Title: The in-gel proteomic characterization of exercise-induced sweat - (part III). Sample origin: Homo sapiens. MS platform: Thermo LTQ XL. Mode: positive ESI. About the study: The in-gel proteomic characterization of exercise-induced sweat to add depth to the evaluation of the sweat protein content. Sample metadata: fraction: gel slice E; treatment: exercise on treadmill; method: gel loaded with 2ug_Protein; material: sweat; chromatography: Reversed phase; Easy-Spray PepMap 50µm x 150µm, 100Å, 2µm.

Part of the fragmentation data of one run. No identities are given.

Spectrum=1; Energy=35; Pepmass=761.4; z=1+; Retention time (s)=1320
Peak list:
744.6 [1000]
743.5 [977]
742.6 [383]
360.3 [373]
459.3 [263]
431.2 [249]
587.3 [192]
548.4 [170]
701.6 [165]
569.4 [103]
286.1 [83]
263.1 [82]
262.1 [79]
725.4 [79]
726.5 [72]
674.3 [66]
391.2 [62]
235.2 [61]

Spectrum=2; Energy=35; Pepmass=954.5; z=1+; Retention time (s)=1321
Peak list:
936.6 [1000]
661.3 [646]
547.4 [573]
831.9 [504]
935.8 [393]
790.3 [368]
590.3 [290]
808.3 [258]
529.9 [215]
347.2 [201]
676.4 [200]
832.7 [191]
643.5 [167]
608.1 [163]
562.2 [162]
545.1 [156]
446.4 [154]
691.2 [147]

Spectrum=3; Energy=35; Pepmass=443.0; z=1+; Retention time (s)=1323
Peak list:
266.0 [1000]
426.1 [460]
200.0 [375]
265.0 [289]
425.3 [191]
323.0 [146]
336.1 [121]
424.4 [109]
231.9 [100]
433.5 [93]
156.0 [54]
234.1 [37]
334.0 [33]
178.1 [25]
434.3 [24]
384.2 [22]
411.3 [21]

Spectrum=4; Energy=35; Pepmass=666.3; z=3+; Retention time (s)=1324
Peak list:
654.8 [1000]
639.3 [913]
821.2 [615]
885.7 [596]
596.8 [483]
718.6 [366]
787.4 [318]
603.4 [295]
688.7 [243]
648.4 [227]
638.6 [220]
649.3 [216]
588.5 [211]
689.4 [207]
590.8 [191]
584.9 [185]
917.1 [179]
719.5 [165]

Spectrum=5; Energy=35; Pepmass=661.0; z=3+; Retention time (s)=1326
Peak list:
643.4 [1000]
639.3 [961]
589.0 [761]
633.8 [708]
787.4 [670]
644.4 [550]
649.2 [488]
642.4 [426]
877.4 [387]
597.2 [354]
813.0 [333]
603.4 [281]
680.9 [243]
588.2 [234]
718.4 [225]
617.5 [219]
579.9 [207]
846.4 [187]

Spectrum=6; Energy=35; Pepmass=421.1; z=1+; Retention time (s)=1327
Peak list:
210.0 [1000]
404.1 [340]
403.2 [150]
402.4 [42]
411.8 [41]
307.1 [34]
178.1 [25]
411.1 [20]

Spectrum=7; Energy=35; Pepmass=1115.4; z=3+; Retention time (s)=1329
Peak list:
1097.3 [1000]
1071.2 [339]
1098.2 [305]
1344.5 [180]
558.5 [153]
1343.2 [116]
1056.3 [104]
1341.6 [103]
1072.2 [102]
987.6 [100]
1262.8 [100]
1055.3 [98]
1037.6 [95]
1082.5 [94]
807.5 [92]
1019.4 [91]
981.9 [90]
610.8 [86]

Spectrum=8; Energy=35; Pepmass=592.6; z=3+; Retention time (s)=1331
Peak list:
767.2 [1000]
511.8 [523]
577.0 [308]
718.7 [177]
581.0 [148]
527.4 [101]
665.1 [98]
477.9 [93]
226.0 [66]
629.5 [65]
430.3 [64]
806.7 [55]
626.5 [52]
766.5 [44]
669.9 [41]
490.2 [33]
705.5 [31]
954.5 [26]

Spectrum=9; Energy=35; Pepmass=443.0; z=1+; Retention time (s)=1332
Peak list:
266.0 [1000]
426.1 [365]
200.0 [365]
265.0 [294]
425.3 [245]
323.1 [161]
336.0 [131]
424.2 [128]
232.0 [92]
434.3 [83]
156.0 [53]
222.2 [39]
384.0 [35]
433.4 [33]
178.1 [31]
234.1 [31]
240.2 [30]
407.3 [25]

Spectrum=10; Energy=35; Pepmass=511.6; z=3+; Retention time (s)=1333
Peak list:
718.7 [1000]
479.4 [607]
430.3 [257]
501.4 [250]
383.8 [241]
669.9 [225]
552.6 [223]
629.4 [203]
670.5 [143]
612.4 [141]
693.9 [139]
577.0 [136]
500.2 [130]
438.9 [118]
473.6 [112]
477.9 [111]
461.5 [111]
499.6 [110]

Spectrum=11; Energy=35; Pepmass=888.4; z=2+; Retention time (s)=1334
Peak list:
767.0 [1000]
871.0 [40]
430.3 [32]
1329.8 [30]
954.5 [27]
1152.7 [23]
1053.7 [21]

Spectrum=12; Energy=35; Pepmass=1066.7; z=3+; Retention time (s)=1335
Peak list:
1049.5 [1000]
1048.5 [658]
911.4 [294]
1023.3 [193]
676.5 [172]
1022.3 [156]
1018.2 [144]
1038.9 [128]
1005.6 [122]
937.6 [121]
1012.0 [119]
880.0 [118]
1002.9 [112]
638.5 [104]
1031.7 [100]
1417.0 [97]
978.3 [90]
1549.2 [84]

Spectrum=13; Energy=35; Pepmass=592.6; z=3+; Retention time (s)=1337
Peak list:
766.9 [1000]
511.8 [753]
767.6 [477]
576.9 [348]
718.4 [198]
665.1 [127]
581.2 [116]
477.9 [112]
527.3 [111]
629.5 [104]
226.1 [101]
577.5 [94]
580.6 [78]
806.7 [75]
670.1 [74]
430.3 [72]
719.1 [59]
490.1 [57]

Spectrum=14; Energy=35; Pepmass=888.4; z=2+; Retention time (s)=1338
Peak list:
767.0 [1000]
870.8 [35]
430.2 [35]
1329.8 [31]
1053.6 [29]
1152.6 [28]
954.6 [27]
758.0 [22]
767.7 [20]
1329.1 [20]

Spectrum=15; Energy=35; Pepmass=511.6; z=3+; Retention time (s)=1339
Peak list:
718.7 [1000]
479.5 [755]
670.1 [373]
430.2 [261]
501.4 [260]
629.4 [255]
694.2 [231]
500.0 [212]
552.4 [181]
383.9 [172]
473.7 [130]
612.3 [129]
709.8 [127]
576.9 [125]
443.9 [123]
439.0 [109]
452.7 [100]
478.0 [96]

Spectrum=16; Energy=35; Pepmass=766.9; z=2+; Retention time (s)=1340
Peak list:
1103.7 [1000]
430.2 [846]
694.2 [437]
718.7 [349]
954.5 [340]
1104.7 [324]
1053.6 [307]
501.3 [273]
1032.6 [240]
1152.6 [195]
412.3 [179]
480.3 [158]
579.4 [157]
853.4 [152]
748.8 [147]
703.0 [144]
284.1 [137]
670.1 [135]

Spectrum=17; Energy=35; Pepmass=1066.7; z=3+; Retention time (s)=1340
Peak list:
1048.5 [1000]
1038.5 [734]
1039.7 [565]
870.4 [532]
951.7 [524]
1049.5 [500]
514.2 [322]
1020.8 [213]
1022.5 [200]
855.7 [186]
497.4 [177]
934.5 [144]
1036.5 [143]
1271.9 [143]
1002.7 [143]
936.5 [139]
1003.6 [139]
935.6 [135]

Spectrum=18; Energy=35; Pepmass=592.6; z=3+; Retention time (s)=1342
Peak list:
767.0 [1000]
511.8 [627]
576.9 [345]
767.6 [241]
718.4 [190]
581.0 [151]
664.9 [104]
527.3 [95]
226.1 [93]
477.9 [91]
629.5 [89]
430.3 [72]
626.5 [65]
670.1 [62]
806.5 [57]
577.5 [51]
719.1 [45]
490.1 [41]

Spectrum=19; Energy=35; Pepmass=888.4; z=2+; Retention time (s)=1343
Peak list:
767.2 [1000]
1329.6 [33]
430.3 [27]
870.8 [25]

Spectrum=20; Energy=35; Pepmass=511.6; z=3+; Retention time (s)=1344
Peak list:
718.7 [1000]
479.5 [722]
430.2 [262]
552.6 [242]
501.3 [238]
694.1 [220]
629.4 [216]
383.7 [211]
500.0 [199]
669.9 [198]
577.1 [179]
670.6 [159]
612.4 [135]
438.9 [122]
473.6 [114]
452.7 [112]
710.1 [106]
443.9 [103]

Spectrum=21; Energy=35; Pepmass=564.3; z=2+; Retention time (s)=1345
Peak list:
771.5 [1000]
514.4 [945]
643.4 [762]
614.3 [333]
357.1 [226]
870.5 [221]
485.2 [178]
258.1 [146]
772.5 [125]
555.5 [124]
468.2 [100]
288.2 [96]
329.1 [91]
953.5 [88]
644.4 [77]
754.4 [75]
840.3 [72]
515.4 [68]

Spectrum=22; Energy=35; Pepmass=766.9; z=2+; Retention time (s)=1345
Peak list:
1103.7 [1000]
430.3 [834]
718.7 [408]
954.5 [348]
1104.7 [330]
1053.6 [316]
501.3 [289]
693.9 [277]
749.3 [272]
1032.6 [263]
1152.6 [182]
480.2 [174]
703.1 [158]
853.5 [153]
284.1 [148]
579.3 [146]
661.1 [146]
412.2 [144]

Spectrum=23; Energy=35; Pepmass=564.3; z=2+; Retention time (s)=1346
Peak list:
771.5 [1000]
514.3 [899]
643.4 [767]
614.3 [316]
870.5 [227]
357.1 [226]
485.2 [165]
258.0 [136]
772.5 [127]
555.5 [114]
953.5 [97]
644.4 [92]
329.1 [82]
288.1 [77]
754.5 [73]
515.3 [69]
468.2 [69]
596.3 [69]

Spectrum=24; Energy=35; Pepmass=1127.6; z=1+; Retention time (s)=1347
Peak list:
870.6 [1000]
514.3 [635]
1110.6 [278]
1109.6 [227]
497.4 [174]
999.7 [66]
1092.7 [58]
479.3 [46]
454.2 [42]
953.7 [35]
1085.5 [34]
981.5 [33]
1067.5 [32]
614.4 [31]
596.3 [30]
643.5 [29]
935.4 [28]
568.3 [28]

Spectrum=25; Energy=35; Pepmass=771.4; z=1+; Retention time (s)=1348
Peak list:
754.4 [1000]
753.4 [945]
514.4 [448]
288.2 [178]
497.4 [52]
693.4 [39]
736.5 [34]
735.5 [34]

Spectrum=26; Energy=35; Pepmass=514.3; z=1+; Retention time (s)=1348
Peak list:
288.2 [1000]
497.4 [91]
175.1 [56]
496.4 [51]
478.3 [45]
271.2 [40]
227.0 [24]
270.3 [21]

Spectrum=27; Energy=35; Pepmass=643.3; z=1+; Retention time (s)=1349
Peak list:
514.4 [1000]
625.4 [807]
288.2 [295]
626.5 [39]
338.2 [34]

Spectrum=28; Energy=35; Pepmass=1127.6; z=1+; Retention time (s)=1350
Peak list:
870.5 [1000]
514.4 [672]
1110.7 [279]
1109.6 [238]
497.4 [170]
999.5 [77]
1092.7 [66]
953.5 [55]
643.4 [45]
614.3 [43]
454.4 [40]
771.4 [39]
1085.5 [36]
479.3 [34]
568.4 [32]
754.4 [30]
1067.6 [26]
753.5 [26]

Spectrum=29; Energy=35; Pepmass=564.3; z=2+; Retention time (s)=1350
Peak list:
771.5 [1000]
514.4 [986]
643.4 [743]
614.3 [321]
870.5 [255]
357.1 [224]
485.2 [175]
772.6 [134]
258.1 [134]
644.4 [112]
555.3 [101]
468.2 [97]
288.2 [90]
329.2 [88]
596.2 [85]
840.3 [75]
953.5 [72]
754.5 [70]

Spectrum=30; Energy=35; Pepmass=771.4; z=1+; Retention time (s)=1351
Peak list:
754.4 [1000]
753.5 [969]
514.4 [456]
288.2 [177]
497.3 [47]
736.4 [34]
693.4 [33]
735.5 [31]

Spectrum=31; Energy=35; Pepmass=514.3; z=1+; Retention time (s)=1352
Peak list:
288.2 [1000]
497.3 [112]
175.1 [63]
496.3 [61]
271.2 [55]
478.4 [54]
227.1 [22]
340.4 [20]

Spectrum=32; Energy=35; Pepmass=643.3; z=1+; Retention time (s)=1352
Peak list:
514.3 [1000]
625.4 [760]
288.2 [267]
626.3 [39]
338.2 [36]

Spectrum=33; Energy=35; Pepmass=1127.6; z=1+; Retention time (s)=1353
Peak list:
870.5 [1000]
514.3 [669]
1110.7 [293]
1109.6 [232]
497.4 [189]
999.5 [69]
953.5 [59]
1092.6 [55]
454.3 [53]
643.4 [47]
596.4 [37]
1085.8 [35]
614.3 [35]
479.3 [34]
771.5 [33]
981.6 [32]
568.4 [31]
496.6 [25]

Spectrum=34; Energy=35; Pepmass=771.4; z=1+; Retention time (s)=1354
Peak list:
753.5 [1000]
754.5 [932]
514.4 [452]
288.3 [184]
497.4 [48]
693.4 [38]
736.5 [33]
735.5 [33]

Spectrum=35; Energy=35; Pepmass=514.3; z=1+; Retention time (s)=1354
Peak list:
288.2 [1000]
497.3 [112]
496.3 [61]
175.1 [59]
478.3 [52]
271.2 [48]
227.0 [26]
340.2 [22]

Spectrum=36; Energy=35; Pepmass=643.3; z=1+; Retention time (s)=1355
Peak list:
514.4 [1000]
625.4 [772]
288.2 [276]
626.5 [37]
338.1 [29]

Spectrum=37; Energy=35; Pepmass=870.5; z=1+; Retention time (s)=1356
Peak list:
514.3 [1000]
288.2 [367]
497.3 [223]
853.6 [146]
852.7 [108]
835.4 [107]
836.4 [77]
454.4 [57]
338.2 [54]
340.2 [54]
496.5 [53]
479.3 [48]
696.4 [48]
643.4 [47]
626.4 [46]
828.7 [44]
625.4 [28]
357.2 [28]

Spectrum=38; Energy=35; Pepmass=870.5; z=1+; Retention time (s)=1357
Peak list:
514.4 [1000]
288.2 [393]
497.4 [224]
853.5 [178]
835.5 [120]
852.6 [111]
836.5 [80]
454.3 [64]
340.2 [53]
696.4 [52]
338.2 [51]
479.3 [49]
643.4 [44]
496.5 [43]
626.4 [42]
828.6 [37]
357.2 [32]
596.4 [29]

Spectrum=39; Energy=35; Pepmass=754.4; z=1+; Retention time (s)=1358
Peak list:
514.4 [1000]
288.2 [616]
735.5 [417]
736.5 [386]
497.3 [179]
737.4 [81]
340.1 [78]
693.4 [60]
467.2 [58]
227.0 [56]
454.3 [50]
479.4 [50]
271.1 [44]
466.6 [37]
515.4 [34]
496.3 [32]
625.3 [30]
478.5 [28]

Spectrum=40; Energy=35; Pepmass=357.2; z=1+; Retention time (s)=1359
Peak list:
229.1 [1000]
339.1 [414]
329.2 [406]
311.1 [219]
183.1 [180]
228.2 [179]
258.0 [166]
211.0 [156]
340.1 [143]
286.1 [134]
338.3 [118]
129.0 [57]
312.1 [48]
269.1 [46]
268.0 [38]
227.2 [37]
240.1 [36]
187.1 [28]

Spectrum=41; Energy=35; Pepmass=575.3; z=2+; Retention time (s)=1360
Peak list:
862.4 [1000]
288.2 [569]
566.6 [375]
863.5 [280]
636.4 [212]
514.3 [190]
557.6 [130]
447.2 [99]
834.5 [86]
870.6 [85]
975.6 [81]
608.3 [71]
553.2 [61]
565.5 [56]
733.4 [51]
175.1 [50]
554.0 [48]
556.8 [46]

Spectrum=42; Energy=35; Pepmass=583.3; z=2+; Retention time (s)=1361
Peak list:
574.5 [1000]
553.5 [541]
565.6 [302]
455.0 [164]
544.4 [85]
445.9 [84]
510.3 [62]
573.6 [60]
566.5 [49]
523.2 [44]
424.9 [43]
514.3 [39]
564.7 [36]
545.0 [33]
991.5 [25]
878.4 [24]
552.7 [24]
652.3 [23]

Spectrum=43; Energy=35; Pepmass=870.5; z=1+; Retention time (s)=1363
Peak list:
514.4 [1000]
288.2 [363]
497.4 [228]
853.5 [162]
852.6 [126]
835.5 [121]
836.6 [77]
454.2 [65]
340.2 [58]
338.2 [55]
479.4 [46]
643.4 [45]
696.5 [44]
828.7 [41]
626.4 [40]
496.5 [34]
596.4 [31]
625.4 [31]

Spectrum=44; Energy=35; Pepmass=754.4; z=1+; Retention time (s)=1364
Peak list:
514.4 [1000]
288.3 [653]
735.5 [454]
736.5 [421]
497.4 [184]
737.5 [77]
467.1 [69]
227.1 [68]
340.2 [66]
693.4 [51]
479.3 [49]
271.2 [49]
496.4 [45]
515.4 [41]
625.4 [40]
454.5 [39]
579.4 [29]
478.3 [26]

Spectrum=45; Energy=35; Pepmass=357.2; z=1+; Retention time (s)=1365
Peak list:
229.1 [1000]
339.2 [438]
329.1 [399]
311.1 [222]
183.1 [195]
258.1 [170]
228.2 [167]
211.0 [156]
286.1 [129]
340.2 [127]
338.4 [106]
268.1 [64]
269.0 [60]
128.9 [58]
312.1 [57]
240.1 [38]
227.2 [37]
267.0 [36]

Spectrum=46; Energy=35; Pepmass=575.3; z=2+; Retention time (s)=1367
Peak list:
862.4 [1000]
288.2 [545]
566.6 [356]
863.5 [309]
636.3 [199]
514.4 [174]
557.5 [162]
446.9 [140]
975.5 [102]
565.8 [94]
834.5 [92]
870.6 [78]
608.3 [70]
637.5 [50]
553.4 [49]
545.5 [47]
733.4 [45]
289.2 [45]

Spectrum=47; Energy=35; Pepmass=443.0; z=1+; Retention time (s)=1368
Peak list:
266.0 [1000]
426.1 [411]
200.0 [372]
265.0 [280]
323.1 [149]
425.2 [136]
336.1 [125]
232.1 [84]
424.2 [67]
156.0 [60]
234.1 [32]
434.0 [32]
178.0 [31]
383.9 [28]
407.2 [24]
397.2 [20]
334.1 [20]

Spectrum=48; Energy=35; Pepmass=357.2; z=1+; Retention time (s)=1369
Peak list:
229.1 [1000]
329.1 [475]
339.1 [459]
311.1 [242]
183.1 [197]
258.1 [190]
228.3 [170]
340.1 [148]
286.1 [143]
211.1 [140]
338.3 [109]
269.0 [84]
129.0 [64]
268.0 [56]
312.1 [53]
240.1 [38]
267.0 [35]
227.2 [35]

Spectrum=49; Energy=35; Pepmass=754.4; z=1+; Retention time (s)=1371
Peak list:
514.3 [1000]
288.2 [627]
735.4 [459]
736.4 [409]
497.4 [158]
737.5 [82]
467.2 [69]
496.6 [59]
693.3 [57]
227.1 [57]
479.4 [50]
340.3 [48]
515.3 [46]
271.3 [45]
454.1 [44]
625.4 [41]
579.3 [33]
694.4 [25]

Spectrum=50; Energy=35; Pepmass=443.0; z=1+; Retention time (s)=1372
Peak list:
266.0 [1000]
200.0 [364]
426.1 [356]
265.0 [285]
425.4 [203]
323.0 [151]
336.1 [110]
424.4 [106]
232.1 [101]
156.0 [69]
433.4 [43]
234.0 [41]
178.1 [40]
434.3 [31]
333.9 [29]
407.2 [27]
384.1 [26]

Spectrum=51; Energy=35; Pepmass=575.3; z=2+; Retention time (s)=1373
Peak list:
862.4 [1000]
288.3 [544]
566.5 [337]
863.5 [317]
636.4 [201]
514.4 [198]
557.4 [118]
447.0 [114]
975.6 [93]
834.4 [90]
608.3 [78]
870.6 [78]
558.0 [76]
565.6 [73]
553.4 [68]
733.4 [50]
637.5 [47]
289.3 [45]

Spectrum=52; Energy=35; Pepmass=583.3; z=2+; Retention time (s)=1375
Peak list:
574.5 [1000]
553.5 [517]
566.0 [183]
565.3 [175]
454.8 [122]
544.6 [97]
510.5 [71]
445.8 [70]
573.7 [61]
424.9 [49]
514.3 [45]
455.4 [38]
523.3 [34]
552.8 [27]
991.5 [24]
396.5 [22]
557.0 [22]
878.3 [21]

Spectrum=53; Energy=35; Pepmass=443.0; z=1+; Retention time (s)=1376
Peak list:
265.9 [1000]
426.1 [425]
200.0 [347]
265.0 [287]
323.0 [146]
336.1 [119]
425.2 [115]
232.0 [95]
424.2 [68]
156.1 [59]
233.9 [44]
384.1 [27]
433.6 [25]
178.2 [25]

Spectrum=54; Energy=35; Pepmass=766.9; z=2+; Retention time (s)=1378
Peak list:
1103.6 [1000]
430.3 [850]
718.6 [410]
694.1 [389]
1104.7 [367]
954.5 [358]
1053.6 [324]
501.3 [285]
749.4 [279]
652.4 [261]
1032.6 [241]
1152.7 [181]
748.4 [179]
703.2 [179]
412.2 [177]
579.3 [169]
480.2 [164]
853.5 [147]

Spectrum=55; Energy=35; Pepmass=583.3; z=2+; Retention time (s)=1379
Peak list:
574.6 [1000]
553.6 [541]
566.1 [201]
565.3 [198]
454.9 [171]
573.8 [107]
544.6 [101]
445.9 [87]
510.6 [63]
514.4 [46]
523.2 [44]
424.8 [40]
288.2 [25]
991.4 [23]
652.3 [23]
505.1 [22]
878.4 [22]
564.4 [21]

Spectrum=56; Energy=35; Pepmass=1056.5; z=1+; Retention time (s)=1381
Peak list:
870.5 [1000]
514.4 [489]
1039.6 [269]
1038.7 [194]
497.4 [100]
1037.6 [96]
1021.7 [72]
625.4 [57]
454.3 [40]
626.4 [37]
643.5 [32]
496.7 [30]
479.3 [29]
909.5 [28]
771.4 [26]
1020.8 [26]
338.1 [23]
1014.7 [21]

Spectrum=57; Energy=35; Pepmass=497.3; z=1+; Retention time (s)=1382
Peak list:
479.2 [1000]
454.3 [694]
480.3 [543]
340.3 [280]
368.4 [234]
255.2 [182]
384.2 [181]
227.0 [180]
228.1 [112]
357.2 [88]
367.3 [81]
469.4 [74]
271.2 [73]
488.3 [69]
436.1 [64]
339.6 [63]
462.3 [52]
199.0 [44]

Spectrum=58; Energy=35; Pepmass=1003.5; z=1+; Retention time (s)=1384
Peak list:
817.5 [1000]
985.7 [95]
985.0 [85]
799.6 [58]
986.7 [27]
961.8 [25]

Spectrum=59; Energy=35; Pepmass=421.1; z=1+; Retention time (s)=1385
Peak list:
210.1 [1000]
404.1 [261]
403.3 [196]
411.5 [49]
402.5 [40]

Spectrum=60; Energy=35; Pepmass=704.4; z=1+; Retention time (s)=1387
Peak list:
686.5 [1000]
687.4 [608]
674.3 [403]
685.9 [240]
359.2 [191]
670.4 [167]
668.4 [164]
669.4 [164]
512.3 [146]
430.1 [144]
455.2 [122]
656.4 [89]
494.2 [85]
694.6 [84]
376.1 [79]
652.5 [74]
644.4 [73]
646.0 [71]
